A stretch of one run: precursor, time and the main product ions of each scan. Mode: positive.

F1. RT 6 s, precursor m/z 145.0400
mass/charge: 55.935; 60.939; 62.930; 72.937; 76.933; 77.941; 78.997; 84.960; 85.963; 86.060; 90.948; 97.008; 100.957; 102.970; 103.955; 104.009; 104.952; 113.964; 116.952; 117.960; 118.967; 119.975; 121.966; 122.019; 134.962; 135.970; 139.018; 141.014
Relative intensity: 3; 5; 14; 6; 3; 3; 2; 18; 2; 5; 4; 6; 4; 3; 10; 3; 3; 2; 14; 9; 48; 4; 100; 94; 8; 3; 2; 5

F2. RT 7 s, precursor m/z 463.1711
mass/charge: 51.026; 84.960; 214.772; 244.293; 254.976; 268.992; 377.678; 383.099; 397.115; 417.141; 422.146; 433.012; 435.149; 440.155; 441.163; 458.163
Relative intensity: 5; 6; 5; 6; 9; 7; 6; 11; 21; 27; 10; 6; 23; 100; 8; 22

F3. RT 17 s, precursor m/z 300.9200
mass/charge: 51.941; 84.960; 191.880; 197.892; 207.875; 208.883; 209.892; 215.901; 218.868; 219.873; 222.900; 225.886; 226.894; 235.871; 236.878; 240.232; 240.909; 248.878; 250.893; 253.880; 254.888; 258.863; 267.897; 276.872; 277.905; 278.889; 295.890; 296.897
Relative intensity: 30; 7; 30; 6; 25; 29; 58; 13; 64; 19; 6; 46; 31; 100; 73; 6; 17; 6; 6; 25; 80; 5; 16; 6; 7; 18; 58; 7

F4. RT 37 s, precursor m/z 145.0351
mass/charge: 60.987; 62.930; 78.997; 84.960; 85.963; 97.008; 102.970; 104.009; 118.967; 121.966; 122.019; 123.023; 140.030; 145.035
Relative intensity: 2; 1; 2; 12; 1; 7; 2; 3; 2; 10; 100; 2; 3; 2

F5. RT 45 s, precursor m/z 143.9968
mass/charge: 56.965; 60.987; 62.930; 71.952; 78.997; 84.960; 97.008; 97.992; 102.970; 103.956; 104.009; 116.002; 116.972; 120.024; 120.965; 120.981; 121.966; 122.019; 134.013; 140.030
Relative intensity: 2; 1; 2; 2; 2; 100; 6; 2; 15; 1; 3; 4; 4; 12; 1; 4; 13; 97; 3; 2

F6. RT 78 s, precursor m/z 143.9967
mass/charge: 56.965; 84.960; 97.008; 97.991; 102.970; 104.009; 114.956; 116.002; 116.972; 120.024; 120.981; 121.966; 122.019; 134.012
Relative intensity: 2; 100; 4; 3; 16; 3; 2; 5; 9; 5; 4; 6; 64; 4

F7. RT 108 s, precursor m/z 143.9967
mass/charge: 56.965; 71.952; 84.960; 97.008; 97.991; 102.970; 104.009; 114.957; 116.002; 116.972; 120.024; 120.981; 121.966; 122.019; 134.013
Relative intensity: 2; 1; 100; 6; 2; 14; 3; 2; 3; 5; 6; 4; 9; 89; 4

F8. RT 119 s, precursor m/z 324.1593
mass/charge: 58.066; 81.070; 84.081; 105.034; 138.127; 144.101; 178.077; 193.101; 220.088; 221.096; 223.144; 265.086; 266.090; 293.186; 307.154; 324.156
Relative intensity: 12; 8; 7; 11; 7; 6; 8; 13; 14; 100; 27; 98; 9; 24; 7; 86

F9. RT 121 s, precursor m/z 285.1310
mass/charge: 57.070; 60.081; 67.055; 67.087; 71.086; 75.950; 76.969; 83.086; 95.086; 126.054; 227.087; 285.131
Relative intensity: 5; 5; 4; 2; 5; 2; 2; 2; 5; 3; 3; 100

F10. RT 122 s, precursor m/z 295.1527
mass/charge: 51.982; 59.050; 67.054; 81.070; 95.049; 95.085; 109.101; 121.066; 147.117; 181.074; 193.121; 196.937; 254.141; 266.199; 277.219; 295.152
Relative intensity: 5; 6; 7; 12; 8; 9; 8; 6; 6; 7; 6; 7; 11; 7; 9; 100

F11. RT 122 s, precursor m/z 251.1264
mass/charge: 57.070; 59.050; 81.070; 84.960; 93.070; 95.049; 121.101; 132.852; 153.070; 175.015; 223.013; 224.993; 232.076; 233.037; 233.079; 241.022; 251.127
Relative intensity: 6; 8; 8; 10; 7; 12; 8; 6; 14; 8; 8; 8; 12; 11; 8; 11; 100

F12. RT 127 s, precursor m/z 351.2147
mass/charge: 90.976; 127.055; 202.136; 273.142; 351.214
Relative intensity: 5; 5; 6; 5; 100

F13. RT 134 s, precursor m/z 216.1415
mass/charge: 80.948; 92.053; 92.900; 95.086; 121.029; 132.120; 133.928; 145.102; 151.938; 175.016; 176.147; 216.142
Relative intensity: 4; 9; 2; 3; 2; 3; 4; 3; 16; 4; 14; 100

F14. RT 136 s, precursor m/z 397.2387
mass/charge: 57.062; 152.170; 227.132; 379.231; 379.314; 380.318; 397.239
Relative intensity: 3; 4; 4; 6; 100; 8; 93

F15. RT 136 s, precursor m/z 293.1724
mass/charge: 57.070; 65.988; 67.055; 71.049; 81.070; 83.086; 85.033; 95.049; 95.086; 99.080; 109.101; 121.101; 123.080; 125.031; 150.872; 205.158; 275.164; 275.200; 293.172
Relative intensity: 7; 6; 8; 7; 13; 6; 5; 12; 7; 6; 6; 8; 8; 6; 6; 8; 8; 11; 100

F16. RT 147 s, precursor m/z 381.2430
mass/charge: 59.050; 75.892; 87.004; 129.048; 145.043; 363.320; 381.244
Relative intensity: 3; 2; 2; 16; 18; 4; 100

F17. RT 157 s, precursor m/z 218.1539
mass/charge: 61.075; 84.960; 135.926; 136.085; 136.964; 151.149; 153.937; 154.974; 172.953; 176.093; 177.078; 180.108; 189.092; 194.940; 209.962; 218.153
Relative intensity: 9; 13; 21; 10; 13; 12; 16; 100; 21; 16; 15; 11; 11; 13; 10; 75

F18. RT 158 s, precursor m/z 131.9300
mass/charge: 62.929; 72.937; 77.999; 78.999; 80.940; 82.014; 86.097; 87.004; 88.004; 89.002; 90.903; 90.948; 97.010; 98.007; 99.014; 100.014; 100.024; 103.956; 108.914; 113.964; 114.965; 115.964; 116.972; 117.959; 118.035; 121.966; 122.019; 131.930
Relative intensity: 100; 7; 4; 3; 2; 2; 7; 23; 71; 34; 51; 2; 28; 17; 4; 2; 10; 8; 5; 11; 2; 12; 3; 5; 3; 100; 4; 6

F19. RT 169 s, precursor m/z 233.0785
mass/charge: 58.019; 92.873; 151.862; 168.947; 169.873; 175.041; 187.883; 194.121; 210.899; 215.089; 233.078
Relative intensity: 5; 5; 6; 6; 5; 5; 88; 5; 100; 8; 22

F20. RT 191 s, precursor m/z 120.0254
mass/charge: 53.050; 78.931; 93.045; 96.941
Relative intensity: 12; 32; 100; 14

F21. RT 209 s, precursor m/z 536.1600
mass/charge: 73.047; 91.057; 149.045; 167.055; 168.054; 223.064; 225.043; 239.095; 281.050; 283.030; 299.061; 300.062; 341.018; 344.976; 359.030; 415.036; 476.961
Relative intensity: 17; 23; 18; 44; 2; 4; 8; 13; 12; 7; 100; 17; 2; 15; 7; 13; 2

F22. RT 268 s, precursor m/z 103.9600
mass/charge: 60.081; 61.928; 62.930; 93.860
Relative intensity: 2; 1; 100; 2

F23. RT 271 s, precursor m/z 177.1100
mass/charge: 89.060; 135.068; 135.078; 136.087
Relative intensity: 43; 50; 41; 100

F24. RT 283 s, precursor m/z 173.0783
mass/charge: 59.050; 65.942; 104.067; 118.967; 132.080; 141.134; 141.983; 149.940; 150.957; 173.079
Relative intensity: 3; 1; 2; 16; 2; 1; 6; 7; 2; 100

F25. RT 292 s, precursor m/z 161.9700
mass/charge: 121.076; 122.071; 122.084; 127.126; 139.076
Relative intensity: 100; 99; 57; 46; 49

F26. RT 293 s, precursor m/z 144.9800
mass/charge: 62.929; 103.956; 116.972; 118.967; 120.965; 121.966; 122.970; 144.982
Relative intensity: 15; 10; 1; 3; 2; 100; 1; 5

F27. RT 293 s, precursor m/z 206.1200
mass/charge: 58.066; 115.964; 116.972; 133.975; 142.975; 156.991; 165.114; 165.991; 184.002
Relative intensity: 2; 100; 4; 23; 2; 4; 2; 8; 12

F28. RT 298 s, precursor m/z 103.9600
mass/charge: 60.081; 62.930; 78.068
Relative intensity: 2; 100; 2

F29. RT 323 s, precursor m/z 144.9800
mass/charge: 62.929; 103.956; 116.972; 118.967; 120.965; 121.966; 122.970; 144.982
Relative intensity: 16; 11; 1; 3; 1; 100; 1; 6

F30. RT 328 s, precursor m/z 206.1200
mass/charge: 58.066; 115.964; 116.972; 133.975; 142.975; 156.991; 165.114; 165.991; 184.002; 189.091
Relative intensity: 3; 100; 3; 32; 2; 5; 3; 12; 21; 2

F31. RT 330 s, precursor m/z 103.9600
mass/charge: 51.960; 60.081; 62.929; 80.940
Relative intensity: 1; 1; 100; 1

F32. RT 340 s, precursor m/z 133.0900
mass/charge: 59.931; 62.930; 64.928; 79.997; 80.914; 88.004; 88.892; 89.002; 89.060; 90.001; 98.007; 99.006; 101.011; 104.043; 105.953; 110.060; 112.018; 117.960; 118.968; 118.975; 119.958; 123.964
Relative intensity: 3; 2; 29; 2; 1; 1; 1; 100; 33; 26; 54; 11; 2; 1; 2; 3; 2; 18; 12; 2; 1; 28

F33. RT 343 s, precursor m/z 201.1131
mass/charge: 52.950; 89.915; 119.060; 131.974; 159.092; 160.088; 161.083; 161.094; 177.980; 184.087; 201.115
Relative intensity: 5; 5; 7; 10; 6; 8; 6; 8; 6; 7; 100

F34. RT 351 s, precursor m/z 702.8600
mass/charge: 90.977; 158.964; 226.951; 294.939; 318.069; 362.926; 515.973
Relative intensity: 69; 62; 100; 9; 2; 9; 2

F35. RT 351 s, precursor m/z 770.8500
mass/charge: 66.968; 90.977; 101.051; 158.964; 176.133; 226.951; 269.127; 294.938; 362.927; 556.430; 671.894
Relative intensity: 4; 84; 4; 72; 4; 100; 4; 17; 9; 5; 5

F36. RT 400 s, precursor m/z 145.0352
mass/charge: 60.987; 62.929; 78.997; 84.960; 97.008; 102.970; 103.955; 104.009; 118.967; 121.966; 122.019; 123.023; 140.030; 145.035
Relative intensity: 2; 6; 2; 11; 6; 1; 4; 3; 3; 36; 100; 2; 2; 3

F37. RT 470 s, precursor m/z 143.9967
mass/charge: 56.965; 71.952; 84.960; 97.008; 97.992; 102.970; 104.009; 114.956; 116.002; 116.972; 120.024; 120.981; 121.966; 122.019; 134.012
Relative intensity: 2; 1; 100; 4; 2; 13; 2; 2; 4; 8; 10; 4; 7; 76; 3

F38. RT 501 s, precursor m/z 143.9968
mass/charge: 56.965; 71.952; 78.997; 84.960; 97.008; 97.992; 98.987; 102.970; 104.009; 116.002; 116.972; 120.024; 120.981; 121.966; 122.019; 134.013; 143.997
Relative intensity: 2; 1; 1; 100; 5; 3; 1; 14; 3; 2; 6; 8; 3; 5; 80; 3; 1

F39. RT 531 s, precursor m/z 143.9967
mass/charge: 56.965; 84.960; 97.007; 97.991; 102.970; 104.009; 114.956; 115.964; 116.002; 116.972; 120.023; 120.980; 121.966; 122.019; 134.012
Relative intensity: 2; 100; 5; 1; 15; 2; 1; 1; 3; 6; 7; 4; 6; 85; 2

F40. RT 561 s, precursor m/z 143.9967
mass/charge: 56.965; 60.987; 78.997; 84.960; 97.007; 102.970; 104.008; 116.002; 116.972; 116.997; 120.024; 120.981; 121.966; 122.019; 134.012
Relative intensity: 2; 1; 2; 100; 5; 14; 3; 4; 7; 1; 7; 2; 6; 94; 3

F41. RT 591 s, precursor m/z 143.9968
mass/charge: 56.965; 78.997; 79.018; 84.960; 97.008; 102.970; 104.009; 116.002; 116.972; 120.024; 120.981; 121.966; 122.019; 134.013
Relative intensity: 2; 2; 3; 81; 6; 14; 4; 3; 4; 9; 4; 7; 100; 2

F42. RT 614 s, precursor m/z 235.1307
mass/charge: 57.070; 58.961; 74.933; 99.987; 110.953; 111.862; 117.998; 179.107; 235.132
Relative intensity: 8; 8; 7; 15; 7; 6; 8; 11; 100

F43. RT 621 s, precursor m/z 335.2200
mass/charge: 262.179; 290.975; 299.216; 317.207; 335.219
Relative intensity: 5; 5; 5; 5; 100

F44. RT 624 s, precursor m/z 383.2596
mass/charge: 73.106; 169.875; 381.705; 383.259
Relative intensity: 4; 5; 5; 100

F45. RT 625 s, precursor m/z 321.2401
mass/charge: 151.145; 161.155; 255.063; 321.240
Relative intensity: 7; 7; 9; 100

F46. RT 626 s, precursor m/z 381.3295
mass/charge: 61.032; 61.965; 99.945; 129.048; 145.043; 363.320; 381.329
Relative intensity: 2; 1; 2; 18; 22; 4; 100

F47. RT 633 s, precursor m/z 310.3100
mass/charge: 55.055; 57.070; 60.045; 69.070; 71.086; 81.070; 83.086; 97.101; 109.101; 111.117; 135.117; 142.938; 194.872; 268.299; 310.309
Relative intensity: 9; 35; 11; 28; 28; 6; 30; 10; 8; 11; 8; 8; 6; 27; 100

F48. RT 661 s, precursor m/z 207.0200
mass/charge: 76.076; 84.946; 84.960; 115.964; 116.972; 124.087; 133.975; 142.975; 148.087; 156.991; 165.113; 165.991; 166.098; 184.001
Relative intensity: 1; 1; 3; 100; 4; 1; 29; 1; 2; 4; 10; 7; 2; 14

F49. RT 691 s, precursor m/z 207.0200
mass/charge: 74.938; 84.960; 115.964; 116.973; 133.975; 138.980; 142.975; 156.991; 165.114; 165.991; 184.002
Relative intensity: 1; 1; 100; 3; 27; 1; 2; 4; 2; 7; 12

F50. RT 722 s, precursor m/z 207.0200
mass/charge: 84.946; 115.964; 116.973; 133.975; 138.980; 142.975; 156.991; 165.114; 165.991; 184.002
Relative intensity: 2; 100; 4; 25; 1; 1; 4; 2; 6; 10

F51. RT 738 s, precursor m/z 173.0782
mass/charge: 59.050; 60.091; 118.967; 141.983; 149.940; 150.957; 165.052; 173.078
Relative intensity: 3; 2; 18; 5; 7; 4; 2; 100

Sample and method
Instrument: Q Exactive
Run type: blank
Dataset: ABX 3D Mouse Plates 22-28
MassIVE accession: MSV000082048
